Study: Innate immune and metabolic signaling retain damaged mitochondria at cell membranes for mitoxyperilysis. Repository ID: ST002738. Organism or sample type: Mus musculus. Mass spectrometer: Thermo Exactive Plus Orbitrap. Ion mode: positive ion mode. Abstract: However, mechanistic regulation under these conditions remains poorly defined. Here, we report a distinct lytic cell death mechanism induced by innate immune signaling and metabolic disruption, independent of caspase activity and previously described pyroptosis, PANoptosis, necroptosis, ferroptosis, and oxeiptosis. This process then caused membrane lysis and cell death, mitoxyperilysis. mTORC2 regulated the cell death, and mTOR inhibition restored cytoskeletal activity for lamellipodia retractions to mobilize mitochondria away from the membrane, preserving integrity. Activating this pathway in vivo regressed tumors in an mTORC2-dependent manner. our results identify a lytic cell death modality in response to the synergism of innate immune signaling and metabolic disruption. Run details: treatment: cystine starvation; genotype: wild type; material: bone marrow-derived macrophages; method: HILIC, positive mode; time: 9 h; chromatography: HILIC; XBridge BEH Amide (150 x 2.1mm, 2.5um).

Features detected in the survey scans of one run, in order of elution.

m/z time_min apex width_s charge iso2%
575.5018 5.34 5.4e5 11 - -
880.5873 5.34 4.9e5 11 - -
159.1490 5.34 4.6e5 34 - -
121.9661 5.34 4.2e5 45 - -
448.2893 5.34 3.7e5 20 - -
859.5287 5.34 3.5e5 11 - -
171.1126 5.34 3.5e5 7 - -
605.5500 5.34 3.2e5 14 - -
836.5392 5.34 3.1e5 14 1 -
225.2068 5.34 3.1e5 25 - -
752.5563 5.34 2.6e5 11 - -
146.0922 5.34 2.5e5 18 - -
145.9853 5.34 2.4e5 25 - -
252.2063 5.34 2.3e5 23 - -
123.9641 5.34 2.1e5 36 - -
706.5355 5.38 3.1e6 16 1 12
168.1231 5.38 2.1e6 16 - -
704.5195 5.38 2.0e6 14 1 -
730.5355 5.38 1.7e6 14 1 -
734.5670 5.38 1.4e6 14 1 12
790.5560 5.38 9.6e5 14 1 -
718.5357 5.38 8.2e5 14 1 -
520.3319 5.38 7.6e5 9 - -
788.5402 5.38 7.4e5 11 - -
762.5242 5.38 6.9e5 11 1 -
744.5512 5.38 5.9e5 14 1 -
702.5404 5.38 5.7e5 14 1 -
577.5176 5.38 5.3e5 16 - -
754.5323 5.38 5.0e5 14 1 -
224.2116 5.38 3.6e5 55 - -
768.5500 5.38 3.5e5 11 - -
382.3667 5.38 3.4e5 14 - -
812.5400 5.38 3.2e5 14 - -
74.1134 5.38 3.1e5 30 - -
89.1072 5.38 3.1e5 18 - -
105.9536 5.38 3.1e5 39 - -
292.2737 5.38 2.6e5 37 - -
156.1494 5.38 2.1e5 11 - -
180.1591 5.42 2.3e6 34 - -
80.0493 5.42 1.3e6 11 - -
79.0413 5.42 1.1e6 11 - -
170.1285 5.42 7.4e5 25 - -
720.5517 5.42 5.6e5 14 1 -
211.1801 5.42 5.1e5 84 - -
78.0336 5.42 4.9e5 11 - -
537.2588 5.42 4.7e5 14 - -
226.1908 5.42 3.7e5 25 - -
198.1598 5.42 3.3e5 21 - -
251.2223 5.42 2.9e5 23 - -
114.0661 5.42 2.9e5 55 - -
183.1620 5.42 2.7e5 21 - -
408.2117 5.42 2.6e5 9 - -
131.9616 5.42 2.3e5 18 - -
114.1106 5.42 2.3e5 32 - -
145.0970 5.46 4.2e5 16 - -
168.1493 5.46 3.3e5 80 - -
170.1730 5.46 2.9e5 110 - -
678.5035 5.46 2.8e5 14 1 -
151.1228 5.46 2.3e5 39 - -
136.0617 5.49 9.6e5 38 - -
103.9554 5.49 7.6e5 41 - -
128.0704 5.49 5.8e5 16 - -
138.0912 5.53 1.2e6 20 - -
293.1431 5.53 2.2e5 11 - -
291.1461 5.57 5.9e5 16 - -
101.0708 5.68 3.1e6 55 - -
76.0392 5.68 1.2e6 41 - -
99.0915 5.68 8.8e5 25 - -
110.0712 5.68 8.4e5 117 - -
119.0814 5.68 5.1e5 32 - -
156.1897 5.68 4.6e5 23 - -
86.0837 5.68 4.4e5 27 - -
103.0865 5.68 3.4e5 39 - -
142.0974 5.68 3.0e5 83 - -
126.1105 5.68 2.6e5 75 - -
109.0759 5.68 2.2e5 50 - -
125.0819 5.72 1.1e6 9 - -
156.0862 5.72 6.9e5 11 - -
146.1538 5.72 2.4e5 202 - -
83.0490 5.76 1.5e6 16 - -
157.1352 5.76 1.5e6 16 - -
139.1116 5.76 4.8e5 18 - -
196.1693 5.76 2.9e5 55 - -
156.1907 5.84 4.9e5 18 - -
185.2010 5.87 3.4e5 210 - -
125.0826 5.91 2.0e6 18 - -
485.3576 5.99 2.8e5 16 - -
94.0524 6.03 1.3e6 25 - -
124.0505 6.03 6.8e5 27 - -
150.0854 6.03 4.1e5 25 - -
243.1822 6.03 3.0e5 14 - -
68.0495 6.07 1.3e6 23 - -
96.0681 6.07 2.9e5 46 - -
384.7709 6.10 2.2e6 21 2 -
610.1817 6.10 7.3e5 80 1 -
256.8498 6.10 4.4e5 18 3 -
312.2887 6.14 4.8e5 21 - -
125.0822 6.18 2.4e6 18 1 -
135.0789 6.18 2.1e6 37 - -
166.0973 6.18 9.8e5 55 - -
265.2518 6.18 4.5e5 37 - -
166.1085 6.18 3.7e5 14 - -
180.0958 6.18 2.8e5 37 - -
203.1118 6.18 2.1e5 106 - -
86.0429 6.26 5.3e5 39 - -
72.0682 6.29 2.2e6 44 - -
99.0790 6.29 3.9e5 34 - -
201.1594 6.33 1.3e6 21 1 -
84.0443 6.33 3.4e5 53 - -
102.0548 6.37 2.6e6 18 - -
217.1542 6.37 5.6e5 21 - -
351.2420 6.37 3.1e5 23 - -
74.1134 6.37 2.3e5 14 - -
526.3603 6.41 3.3e5 25 2 -
74.1032 6.41 2.1e5 30 - -
137.0820 6.45 7.0e5 76 - -
213.1594 6.49 1.1e6 18 - -
215.1749 6.49 5.1e5 30 - -
188.1410 6.52 7.0e5 16 - -
203.1387 6.52 6.2e5 21 - -
312.2887 6.52 4.6e5 14 - -
113.0708 6.56 9.1e5 51 - -
97.0759 6.56 9.1e5 110 - -
100.0504 6.56 2.9e5 101 - -
81.0698 6.56 2.6e5 161 - -
87.0552 6.56 2.5e5 78 - -
123.1166 6.56 2.3e5 18 - -
75.0552 6.56 2.3e5 44 - -
95.0854 6.56 2.2e5 108 - -
124.0763 6.60 1.1e6 18 - -
149.0946 6.60 6.1e5 28 - -
95.0239 6.60 4.6e5 25 - -
99.0745 6.60 3.1e5 28 - -
100.0585 6.60 2.9e5 34 - -
97.0395 6.60 2.5e5 28 - -
82.0417 6.60 2.1e5 94 - -
112.0504 6.64 1.9e6 30 - -
137.0946 6.64 1.6e6 73 - -
83.0495 6.64 6.5e5 23 - -
150.1024 6.64 6.4e5 27 - -
101.0596 6.68 2.8e5 28 - -
135.0789 6.71 2.7e6 18 1 -
94.0524 6.71 1.7e6 18 - -
122.0712 6.71 1.5e6 110 - -
202.1084 6.71 1.5e6 32 - -
136.0868 6.71 1.3e6 103 - -
112.0630 6.71 8.9e5 21 - -
115.0501 6.71 8.5e5 30 - -
126.0660 6.71 8.0e5 30 - -
100.0392 6.71 6.8e5 25 - -
126.1024 6.71 6.1e5 106 - -
140.0578 6.71 4.2e5 46 - -
134.0711 6.71 4.0e5 44 - -
125.0707 6.71 3.9e5 30 - -
152.0453 6.71 3.5e5 14 - -
69.0447 6.71 3.4e5 46 - -
162.0898 6.71 3.1e5 99 - -
165.1133 6.71 3.0e5 78 - -
190.1084 6.71 2.9e5 30 - -
66.0339 6.71 2.6e5 96 - -
111.0790 6.71 2.5e5 62 - -
151.0977 6.71 2.3e5 99 - -
111.0552 6.71 2.3e5 58 - -
107.0603 6.75 2.6e6 28 1 7
98.0474 6.75 2.3e6 25 - -
161.0819 6.75 1.8e6 32 - -
165.0769 6.75 1.1e6 96 - -
156.0766 6.75 9.6e5 48 - -
298.2811 6.75 9.0e5 92 - -
243.1696 6.75 6.8e5 62 - -
121.0634 6.75 6.0e5 30 - -
164.1010 6.75 5.7e5 99 - -
138.1024 6.75 5.2e5 96 - -
181.1081 6.75 4.3e5 39 - -
83.0239 6.75 4.1e5 55 - -
154.0973 6.75 3.8e5 57 - -
108.0680 6.75 3.4e5 55 - -
326.2678 6.75 2.3e5 37 - -
109.0759 6.75 2.2e5 21 - -
134.0810 6.91 7.4e5 30 - -
116.0705 6.91 2.8e5 97 - -
346.2213 6.94 1.7e6 25 1 -
147.0789 7.02 2.4e5 35 - -
269.2467 7.06 1.4e6 18 1 -
312.2888 7.06 7.1e5 16 - -
166.1085 7.06 5.7e5 18 - -
295.2622 7.06 5.0e5 18 - -
238.1544 7.06 4.4e5 25 - -
299.2934 7.06 4.1e5 51 - -
243.1346 7.06 2.6e5 90 - -
237.2207 7.06 2.5e5 78 - -
282.1803 7.06 2.4e5 99 - -
126.0934 7.10 2.6e5 21 - -
72.0682 7.14 3.1e6 9 - -
68.0495 7.14 1.6e6 16 - -
124.0764 7.14 1.1e6 18 - -
120.0556 7.14 9.8e5 21 - -
138.0661 7.14 8.4e5 16 - -
124.0505 7.14 6.9e5 21 - -
95.0603 7.14 6.2e5 44 - -
96.0555 7.14 4.9e5 46 - -
96.0681 7.14 4.6e5 44 - -
79.0290 7.14 3.7e5 12 - -
142.0610 7.14 3.2e5 108 - -
111.0664 7.14 2.8e5 46 - -
124.1229 7.14 2.6e5 16 - -
165.1133 7.14 2.4e5 71 - -
74.0795 7.18 4.0e5 37 - -
104.0705 7.21 3.1e6 14 1 -
189.1232 7.25 2.1e5 28 - -
227.1113 7.29 2.8e5 18 - -
432.2370 7.29 2.6e5 99 - -
229.1092 7.29 2.3e5 18 - -
194.1538 7.33 6.1e5 41 1 -
415.2104 7.37 5.5e5 101 1 -
74.0795 7.37 4.2e5 30 - -
565.2832 7.41 2.7e5 14 - -
567.2812 7.41 2.2e5 16 - -
196.1887 7.41 2.2e5 226 - -
485.3577 7.52 8.8e5 21 1 -
521.3347 7.52 2.5e5 21 - -
243.1823 7.56 1.3e6 25 2 -
339.2883 7.60 1.4e6 16 1 -
119.0815 7.60 5.2e5 16 - -
384.7709 7.60 5.1e5 30 2 -
112.0868 7.60 3.5e5 11 - -
87.0916 7.64 5.6e5 100 - -
151.1309 7.68 5.4e5 549 - -
313.2728 7.68 2.4e5 11 - -
257.1853 7.71 1.5e6 53 1 -
74.1131 7.75 4.6e5 37 - -
196.1806 7.83 1.4e6 253 - -
147.1385 7.83 2.9e5 41 - -
226.1433 7.86 5.1e5 89 - -
74.0796 7.86 4.6e5 18 - -
158.1732 7.86 2.3e5 85 - -
217.1042 7.90 1.6e6 23 1 -
240.1800 7.90 1.0e6 27 1 -
127.1309 7.90 7.2e5 476 - -
460.2685 7.90 4.8e5 102 - -
204.1492 7.90 4.5e5 170 - -
133.0858 7.90 3.8e5 34 - -
74.1134 7.90 3.6e5 11 - -
194.1649 7.90 3.1e5 549 - -
104.1069 7.94 2.9e5 172 - -
184.1330 7.94 2.8e5 83 - -
212.1489 7.94 2.2e5 23 - -
157.1415 7.98 1.0e6 46 - -
153.1385 8.02 1.1e6 621 - -
151.0964 8.06 3.1e6 34 1 -
90.0549 8.06 1.9e6 16 - -
221.2008 8.06 1.5e6 452 - -
247.2163 8.06 3.6e5 219 - -
196.1541 8.06 2.8e5 23 - -
152.1432 8.09 3.1e6 653 1 -
173.0783 8.09 1.2e6 25 1 -
168.1228 8.09 4.5e5 34 - -
74.1130 8.09 4.1e5 16 - -
74.0793 8.09 3.7e5 12 - -
146.1732 8.09 3.4e5 96 - -
222.1960 8.09 3.0e5 200 - -
225.2069 8.09 2.7e5 268 - -
360.2370 8.13 4.7e5 79 1 -
261.1301 8.21 2.8e5 18 - -
239.1484 8.25 1.5e6 18 1 -
208.1904 8.25 1.5e6 125 1 -
284.2059 8.25 5.9e5 23 - -
577.5177 8.25 4.8e5 12 - -
794.5875 8.25 3.9e5 12 - -
771.5113 8.25 2.4e5 14 - -
766.5557 8.25 2.3e5 9 - -
222.2042 8.25 2.3e5 244 - -
180.1744 8.29 5.2e5 531 - -
145.1083 8.36 2.3e5 64 - -
124.0523 8.40 5.4e5 76 - -
283.1743 8.40 4.4e5 30 - -
300.2008 8.40 4.4e5 23 - -
328.2320 8.40 3.5e5 21 - -
290.2583 8.44 2.5e5 191 - -
141.1021 8.48 7.6e5 50 - -
372.2920 8.48 6.4e5 26 1 -
233.1491 8.48 6.2e5 21 - -
428.3547 8.48 3.1e5 38 1 -
358.2764 8.48 2.2e5 21 - -
344.2607 8.52 2.6e5 26 - -
104.0237 8.56 7.6e5 59 - -
203.1388 8.56 4.1e5 26 - -
330.2451 8.56 2.9e5 26 - -
106.0207 8.56 2.6e5 45 - -
253.1177 8.56 2.2e5 26 - -
127.0995 8.60 3.7e5 62 - -
316.2295 8.60 2.3e5 28 - -
344.2269 8.64 5.1e5 19 - -
302.2140 8.64 2.6e5 24 - -
74.0798 8.64 2.4e5 31 - -
705.5233 8.64 2.2e5 38 - -
288.1984 8.68 4.5e5 26 - -
226.1797 8.68 2.8e5 14 - -
662.4985 8.68 2.6e5 14 - -
718.5358 8.68 2.2e5 64 - -
274.1828 8.76 4.8e5 21 - -
488.2999 8.76 4.8e5 86 - -
388.2531 8.76 3.4e5 12 - -
136.0617 8.84 2.6e6 26 1 -
260.1673 8.84 1.8e6 21 1 -
732.5515 8.84 8.4e5 57 1 -
521.3347 8.84 7.0e5 19 1 35
314.0909 8.84 6.1e5 19 - -
704.5200 8.84 4.8e5 43 - -
239.1055 8.84 3.9e5 78 - -
485.3577 8.84 3.8e5 24 1 -
287.0434 8.84 3.0e5 26 - -
299.0926 8.84 3.0e5 21 - -
243.1823 8.84 2.7e5 19 - -
366.0805 8.84 2.3e5 76 - -
246.1517 8.88 2.1e6 17 1 -
706.5357 8.88 1.3e6 43 1 -
715.0614 8.88 4.3e5 26 - -
175.0864 8.88 3.5e5 29 - -
279.2535 8.88 2.9e5 191 - -
336.0522 8.92 7.6e5 26 - -
217.1043 8.92 7.1e5 33 - -
181.0374 8.92 2.2e5 48 - -
195.1226 8.96 6.8e5 29 - -
152.0566 8.96 5.5e5 99 - -
261.1302 8.96 4.9e5 31 - -
89.0708 8.96 2.7e5 130 - -
810.6788 8.96 2.4e5 10 - -
408.2120 9.00 1.1e6 10 - -
239.1484 9.00 8.8e5 24 - -
194.0811 9.00 8.4e5 7 - -
678.5040 9.00 8.3e5 24 1 -
784.6630 9.00 3.3e5 10 - -
284.2059 9.00 3.1e5 12 - -
734.5681 9.00 2.9e5 59 1 -
344.2058 9.04 2.8e6 12 1 -
135.0804 9.04 1.6e6 12 - -
299.1481 9.04 1.5e6 12 1 -
165.0756 9.04 1.2e6 12 - -
120.0655 9.04 8.5e5 14 - -
321.1299 9.04 7.1e5 14 - -
151.0964 9.04 4.0e5 26 - -
283.1744 9.04 2.7e5 21 - -
585.3734 9.04 2.4e5 24 - -
490.2428 9.04 2.4e5 14 - -
129.0545 9.04 2.1e5 21 - -
700.5694 9.08 1.7e6 10 1 -
250.0929 9.08 4.4e5 33 - -
682.5586 9.08 4.3e5 10 - -
300.2009 9.08 2.4e5 26 - -
116.0818 9.12 7.3e5 85 - -
238.0891 9.12 4.6e5 17 - -
173.0784 9.12 3.7e5 31 - -
722.5515 9.12 3.3e5 10 - -
305.1562 9.12 2.8e5 21 - -
219.9406 9.15 2.3e5 48 - -
138.9064 9.19 9.7e5 64 - -
209.1507 9.19 2.6e5 17 - -
183.1621 9.23 8.5e5 76 - -
140.9034 9.23 6.8e5 67 - -
265.0788 9.23 5.0e5 17 - -
715.0614 9.23 4.5e5 19 - -
323.1050 9.23 3.0e5 17 - -
185.1591 9.23 2.7e5 78 - -
168.9540 9.23 2.5e5 109 - -
112.0756 9.23 2.2e5 88 - -
408.1941 9.27 2.2e6 12 1 -
338.0493 9.27 1.4e6 19 - -
340.0463 9.27 1.2e6 19 - -
179.0404 9.27 8.0e5 19 - -
336.0523 9.27 7.9e5 19 - -
379.0689 9.27 7.6e5 12 - -
114.0372 9.27 6.9e5 12 - -
177.0434 9.27 6.4e5 19 - -
713.0643 9.27 5.6e5 21 - -
314.3408 9.27 5.1e5 26 - -
343.0046 9.27 4.9e5 17 - -
342.0433 9.27 4.7e5 19 - -
711.0674 9.27 4.5e5 21 - -
345.0017 9.27 4.1e5 19 - -
285.0463 9.27 3.9e5 21 - -
91.0540 9.27 3.0e5 12 - -
709.0703 9.27 2.7e5 14 - -
341.0076 9.27 2.4e5 21 - -
283.0492 9.27 2.2e5 24 - -
717.0584 9.27 2.1e5 48 - -
311.1051 9.31 8.5e5 17 - -
307.1102 9.31 4.0e5 14 - -
352.1315 9.31 2.2e5 9 - -
393.1581 9.35 1.8e6 14 1 -
603.5337 9.35 5.3e5 21 1 -
295.1102 9.35 5.3e5 12 - -
627.5327 9.35 4.9e5 59 1 -
526.3608 9.35 3.2e5 12 2 -
885.5435 9.35 2.6e5 36 1 -
130.0862 9.39 2.8e6 62 - -
290.1413 9.39 1.3e6 26 1 -
213.1958 9.39 7.1e5 102 - -
254.2221 9.39 5.7e5 100 1 -
577.5178 9.39 4.2e5 28 1 -
